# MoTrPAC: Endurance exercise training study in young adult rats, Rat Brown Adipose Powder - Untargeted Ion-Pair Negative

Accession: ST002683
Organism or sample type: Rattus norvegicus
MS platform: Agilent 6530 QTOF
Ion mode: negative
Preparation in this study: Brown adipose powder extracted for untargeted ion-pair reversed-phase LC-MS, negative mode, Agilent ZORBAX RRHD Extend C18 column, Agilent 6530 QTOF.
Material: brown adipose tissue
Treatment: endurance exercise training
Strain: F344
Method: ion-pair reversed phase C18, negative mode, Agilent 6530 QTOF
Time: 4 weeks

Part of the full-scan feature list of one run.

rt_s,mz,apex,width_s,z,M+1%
852,115.916,3.0e3,17,-,-
852,1052.992,3.0e3,28,-,-
852,1062.988,2.9e3,33,-,-
852,1100.022,2.8e3,12,-,-
852,1058.992,2.8e3,22,-,-
852,1008.991,2.8e3,25,-,-
852,1142.017,2.8e3,14,-,-
852,1103.008,2.8e3,15,-,-
852,1014.994,2.8e3,36,-,-
852,295.125,2.6e3,13,-,-
852,1098.015,2.5e3,9,-,-
852,1045.006,2.2e3,15,-,-
852,971.004,2.2e3,12,-,-
853,572.287,5.5e3,27,1,47
853,283.123,4.3e3,9,-,-
853,694.926,4.2e3,4,-,-
853,1167.002,3.7e3,32,-,-
853,983.959,3.6e3,9,-,-
853,1157.009,3.6e3,14,1,89
853,1151.002,3.5e3,16,-,-
853,1096.995,3.4e3,22,-,-
853,1178.999,3.4e3,30,-,-
853,1187.002,3.4e3,26,-,-
853,1104.995,3.3e3,28,-,-
853,1086.994,3.2e3,26,-,-
853,1144.997,3.1e3,26,-,-
853,1074.995,3.1e3,27,-,-
853,1050.996,3.1e3,33,-,-
853,1100.992,2.9e3,27,-,-
853,1026.993,2.9e3,13,-,-
853,1044.992,2.9e3,31,-,-
853,1042.995,2.9e3,24,-,-
853,1028.992,2.7e3,27,-,-
853,467.265,2.5e3,15,-,-
853,992.988,2.4e3,31,-,-
853,968.985,2.3e3,10,-,-
854,564.270,1.0e4,5,1,30
854,868.022,4.5e3,17,-,-
854,1132.999,3.5e3,24,-,-
854,1191.000,3.2e3,29,-,-
854,1140.010,3.1e3,26,-,-
854,494.266,2.9e3,4,-,-
854,1025.003,2.9e3,15,-,-
854,1000.994,2.5e3,16,1,101
854,1012.012,2.4e3,9,-,-
854,988.999,2.2e3,16,-,-
855,1166.645,7.7e3,22,-,-
855,1177.000,3.6e3,24,-,-
855,1193.002,3.5e3,28,-,-
855,1195.002,3.5e3,22,1,94
855,1092.993,3.4e3,27,-,-
855,1120.994,3.2e3,26,-,-
855,1060.993,3.2e3,26,-,-
855,1189.000,3.2e3,29,-,-
855,1072.996,3.2e3,24,-,-
855,1080.986,3.2e3,17,-,-
855,910.968,2.9e3,22,-,-
855,1032.989,2.9e3,28,-,-
855,1034.992,2.7e3,27,1,84
855,1012.985,2.7e3,22,-,-
855,958.000,2.3e3,10,1,93
855,976.003,2.3e3,10,-,-
855,512.278,2.1e3,7,-,-
856,280.147,3.9e3,29,-,-
856,1038.988,3.6e3,19,-,-
856,1180.997,3.5e3,27,-,-
856,1084.997,3.4e3,32,-,-
856,1152.999,3.4e3,28,-,-
856,1171.001,3.4e3,30,1,95
856,1111.002,3.4e3,34,-,-
856,1090.995,3.3e3,24,-,-
856,1063.998,3.1e3,30,1,89
856,415.334,3.1e3,6,-,-
856,1054.993,3.0e3,22,-,-
856,1082.999,3.0e3,32,-,-
856,954.000,2.8e3,31,1,78
856,1005.997,2.8e3,30,-,-
856,1048.994,2.7e3,30,-,-
856,1022.996,2.6e3,37,-,-
856,1016.993,2.3e3,28,-,-
857,992.253,6.5e3,6,1,42
857,484.255,4.5e3,21,-,-
857,1146.994,4.1e3,29,-,-
857,1183.000,3.3e3,28,-,-
857,1136.010,3.1e3,32,1,111
857,1128.007,3.1e3,30,-,-
857,1106.007,3.1e3,32,-,-
857,1088.989,3.0e3,22,-,-
857,1094.995,2.9e3,28,-,-
857,1010.987,2.8e3,27,-,-
857,1076.994,2.8e3,31,-,-
857,1064.015,2.6e3,15,-,-
857,974.984,2.5e3,30,-,-
857,948.000,2.5e3,31,-,-
857,960.987,2.4e3,13,-,-
857,990.988,2.3e3,23,-,-
858,434.267,5.5e3,6,1,29
858,1138.998,3.8e3,24,-,-
858,1108.993,3.4e3,26,-,-
858,1116.997,3.3e3,24,-,-
858,1068.004,3.3e3,35,-,-
858,1058.003,3.2e3,35,-,-
858,1078.004,3.2e3,31,1,97
858,1120.006,3.1e3,30,-,-
858,1090.007,3.0e3,27,-,-
858,1128.996,3.0e3,22,-,-
858,1040.990,2.9e3,28,-,-
858,1056.994,2.9e3,28,-,-
858,1116.008,2.9e3,12,-,-
858,1102.995,2.9e3,25,-,-
858,996.990,2.6e3,28,-,-
858,986.996,2.5e3,34,-,-
858,988.985,2.4e3,30,-,-
858,937.993,2.2e3,32,-,-
858,518.247,2.1e3,8,-,-
859,1084.013,3.4e3,21,-,-
859,1100.004,3.3e3,13,-,-
859,1156.994,3.2e3,12,-,-
859,1032.002,3.2e3,25,-,-
859,1102.007,3.1e3,36,-,-
859,1070.995,3.1e3,26,-,-
859,1188.017,3.0e3,37,-,-
859,1059.998,2.8e3,31,-,-
859,1040.008,2.8e3,20,-,-
859,1066.988,2.7e3,19,-,-
859,1014.005,2.6e3,19,-,-
859,969.999,2.5e3,35,-,-
859,978.993,2.2e3,8,-,-
860,266.200,5.4e3,5,-,-
860,1156.009,3.7e3,32,-,-
860,1184.008,3.4e3,22,1,96
860,1082.007,3.3e3,31,-,-
860,329.193,3.0e3,5,-,-
860,1003.992,2.9e3,29,-,-
860,100.931,2.9e3,43,-,-
860,975.996,2.8e3,21,-,-
860,573.288,2.4e3,20,-,-
860,972.001,2.3e3,27,-,-
860,915.993,2.3e3,30,-,-
860,943.993,2.2e3,30,-,-
860,998.995,2.2e3,36,-,-
860,585.324,2.1e3,23,-,-
860,456.288,2.1e3,4,-,-
861,1037.985,5.0e3,29,-,-
861,972.230,4.0e3,9,1,42
861,527.293,4.0e3,5,1,42
861,1148.008,3.9e3,32,-,-
861,1124.003,3.2e3,28,-,-
861,1045.999,3.1e3,19,1,92
861,1056.005,3.1e3,38,-,-
861,1086.008,3.1e3,36,-,-
861,1088.003,3.0e3,23,-,-
861,995.990,3.0e3,27,-,-
861,468.264,2.9e3,29,-,-
861,965.996,2.9e3,37,-,-
861,1062.004,2.8e3,14,-,-
861,1001.996,2.7e3,29,-,-
861,1018.991,2.6e3,26,-,-
861,951.997,2.2e3,30,-,-
862,744.923,5.0e3,5,-,-
862,1009.998,3.8e3,29,-,-
862,1072.004,3.5e3,21,-,-
862,1122.007,3.1e3,33,-,-
862,1131.002,3.1e3,34,-,-
862,1025.998,2.6e3,21,1,87
862,269.201,2.2e3,8,-,-
862,955.995,2.2e3,42,-,-
863,538.275,9.9e3,7,1,28
863,472.309,3.6e3,6,-,-
863,1160.009,3.6e3,26,-,-
863,1188.004,3.5e3,11,-,-
863,605.031,3.5e3,4,-,-
863,1080.008,3.4e3,35,-,-
863,1066.003,3.4e3,30,-,-
863,1054.007,3.3e3,34,-,-
863,1108.008,3.3e3,32,-,-
863,1170.012,3.2e3,35,-,-
863,1092.005,3.2e3,36,-,-
863,1034.000,3.2e3,37,-,-
863,1144.009,3.1e3,30,-,-
863,1166.011,3.1e3,35,-,-
863,1070.001,3.1e3,29,-,-
863,1042.007,3.1e3,43,-,-
863,1142.009,3.0e3,27,-,-
863,1164.006,3.0e3,27,-,-
863,1126.002,3.0e3,17,-,-
863,1016.000,3.0e3,23,-,-
863,1150.011,3.0e3,32,-,-
863,1152.006,2.9e3,28,-,-
863,1023.998,2.9e3,31,-,-
863,1018.001,2.9e3,30,-,-
863,586.299,2.5e3,20,1,39
863,967.995,2.4e3,25,-,-
863,961.998,2.3e3,28,-,-
863,730.201,2.3e3,7,-,-
864,350.110,8.5e3,4,-,-
864,560.257,6.0e3,9,-,-
864,520.057,3.8e3,4,-,-
864,1118.006,3.7e3,30,-,-
864,1094.010,3.5e3,25,-,-
